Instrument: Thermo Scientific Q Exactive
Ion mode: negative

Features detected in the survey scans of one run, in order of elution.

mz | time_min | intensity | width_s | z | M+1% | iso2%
120.055 | 12.69 | 1.9e5 | 26 | - | - | -
231.023 | 12.70 | 2.5e5 | 17 | - | - | -
91.050 | 12.71 | 2.2e5 | 19 | - | - | -
145.988 | 12.71 | 2.1e5 | 4 | - | - | -
88.040 | 12.71 | 4.7e5 | 26 | - | - | -
133.063 | 12.71 | 2.9e5 | 1 | - | - | -
146.102 | 12.71 | 2.6e5 | 3 | - | - | -
141.070 | 12.71 | 2.1e5 | 7 | - | - | -
72.009 | 12.72 | 3.8e5 | 27 | - | - | -
74.025 | 12.72 | 7.7e5 | 2 | - | - | -
119.054 | 12.73 | 1.2e6 | 26 | - | - | -
106.041 | 12.73 | 2.4e5 | 2 | - | - | -
294.013 | 12.73 | 2.6e5 | 25 | - | - | -
74.025 | 12.74 | 7.8e5 | 4 | - | - | -
228.049 | 12.74 | 3.9e5 | 12 | 1 | 12 | -
475.112 | 12.74 | 1.9e5 | 11 | 1 | 24 | -
168.028 | 12.75 | 7.6e5 | 13 | - | - | -
132.030 | 12.75 | 2.3e5 | 7 | - | - | -
175.036 | 12.76 | 4.1e5 | 7 | - | - | -
149.056 | 12.77 | 4.8e5 | 12 | - | - | -
406.002 | 12.77 | 3.1e5 | 16 | - | - | -
279.035 | 12.77 | 2.4e5 | 22 | - | - | -
118.009 | 12.78 | 2.9e5 | 3 | - | - | -
193.065 | 12.78 | 3.0e5 | 8 | - | - | -
140.963 | 12.78 | 2.1e5 | 1 | - | - | -
403.556 | 12.79 | 1.1e6 | 9 | 2 | 30 | -
613.161 | 12.79 | 9.4e5 | 9 | - | - | -
305.908 | 12.79 | 6.5e5 | 7 | 3 | 51 | -
145.990 | 12.79 | 3.6e5 | 1 | - | - | -
132.966 | 12.79 | 3.3e5 | 1 | - | - | -
305.874 | 12.79 | 2.0e5 | 11 | - | - | -
119.017 | 12.79 | 7.6e5 | 3 | - | - | -
74.025 | 12.81 | 8.0e5 | 3 | - | - | -
272.089 | 12.81 | 6.6e5 | 12 | - | - | -
635.143 | 12.81 | 4.5e5 | 11 | - | - | -
361.997 | 12.81 | 3.1e5 | 13 | - | - | -
306.283 | 12.81 | 2.0e5 | 4 | - | - | -
614.164 | 12.82 | 2.4e5 | 8 | - | - | -
133.063 | 12.83 | 3.5e5 | 9 | - | - | -
144.067 | 12.83 | 3.1e5 | 36 | - | - | -
369.072 | 12.83 | 2.5e5 | 13 | - | - | -
141.070 | 12.83 | 2.3e5 | 3 | - | - | -
225.004 | 12.84 | 8.2e5 | 23 | 1 | 12 | -
179.038 | 12.84 | 8.0e5 | 13 | - | - | -
309.076 | 12.84 | 3.7e5 | 12 | - | - | -
118.009 | 12.84 | 2.7e5 | 2 | - | - | -
132.964 | 12.84 | 2.7e5 | 2 | - | - | -
118.093 | 12.86 | 2.8e5 | 2 | - | - | -
305.906 | 12.86 | 5.3e5 | 4 | 1 | 10 | -
118.010 | 12.86 | 3.2e5 | 3 | - | - | -
132.965 | 12.87 | 3.4e5 | 3 | - | - | -
173.057 | 12.87 | 3.0e5 | 7 | - | - | -
306.253 | 12.87 | 2.6e5 | 2 | - | - | -
140.963 | 12.87 | 2.2e5 | 3 | - | - | -
146.966 | 12.88 | 5.0e5 | 7 | - | - | -
306.244 | 12.88 | 4.0e5 | 3 | - | - | -
350.041 | 12.88 | 2.0e5 | 27 | - | - | -
133.063 | 12.89 | 3.6e5 | 2 | - | - | -
118.091 | 12.89 | 3.2e5 | 2 | - | - | -
141.070 | 12.89 | 2.3e5 | 2 | - | - | -
219.563 | 12.90 | 1.6e6 | 6 | 2 | 20 | -
132.966 | 12.90 | 3.2e5 | 2 | - | - | -
118.011 | 12.90 | 2.7e5 | 3 | - | - | -
440.133 | 12.90 | 1.1e6 | 6 | 1 | 20 | 4
304.061 | 12.90 | 1.0e6 | 37 | - | - | -
74.025 | 12.90 | 6.7e5 | 4 | - | - | -
133.064 | 12.90 | 2.9e5 | 2 | - | - | -
191.056 | 12.90 | 2.3e5 | 34 | - | - | -
114.936 | 12.91 | 1.2e6 | 13 | - | - | -
328.080 | 12.91 | 1.8e5 | 5 | - | - | -
118.092 | 12.93 | 2.6e5 | 2 | - | - | -
141.070 | 12.93 | 2.2e5 | 4 | - | - | -
115.004 | 12.93 | 1.5e6 | 45 | - | - | -
367.057 | 12.94 | 3.4e5 | 13 | - | - | -
305.909 | 12.94 | 2.6e5 | 19 | - | - | -
382.551 | 12.94 | 1.6e6 | 9 | 2 | 25 | -
563.124 | 12.94 | 4.1e5 | 6 | 1 | 24 | -
140.964 | 12.94 | 2.3e5 | 2 | - | - | -
203.056 | 12.95 | 8.7e5 | 6 | - | - | -
217.072 | 12.95 | 3.8e5 | 7 | 1 | 13 | -
96.929 | 12.95 | 2.9e5 | 2 | - | - | -
370.127 | 12.95 | 4.2e5 | 6 | 1 | 17 | -
96.990 | 12.95 | 3.9e5 | 1 | - | - | -
245.067 | 12.95 | 2.5e5 | 11 | - | - | -
766.109 | 12.95 | 2.3e5 | 7 | 1 | 31 | -
118.014 | 12.96 | 2.3e5 | 7 | - | - | -
219.051 | 12.96 | 4.7e5 | 18 | - | - | -
344.006 | 12.96 | 2.7e5 | 6 | - | - | -
236.988 | 12.97 | 1.3e6 | 14 | - | - | -
133.064 | 12.97 | 3.3e5 | 6 | - | - | -
163.025 | 12.97 | 3.0e5 | 32 | - | - | -
118.093 | 12.97 | 2.0e5 | 3 | - | - | -
114.936 | 12.97 | 1.2e6 | 4 | - | - | -
305.045 | 12.97 | 6.2e5 | 26 | - | - | -
235.992 | 12.97 | 3.3e5 | 14 | - | - | -
426.026 | 12.97 | 2.2e5 | 11 | - | - | -
314.966 | 12.98 | 1.9e5 | 9 | - | - | -
607.078 | 12.98 | 1.2e6 | 7 | - | - | -
612.095 | 12.98 | 3.7e5 | 7 | - | - | -
260.058 | 12.98 | 3.6e5 | 8 | - | - | -
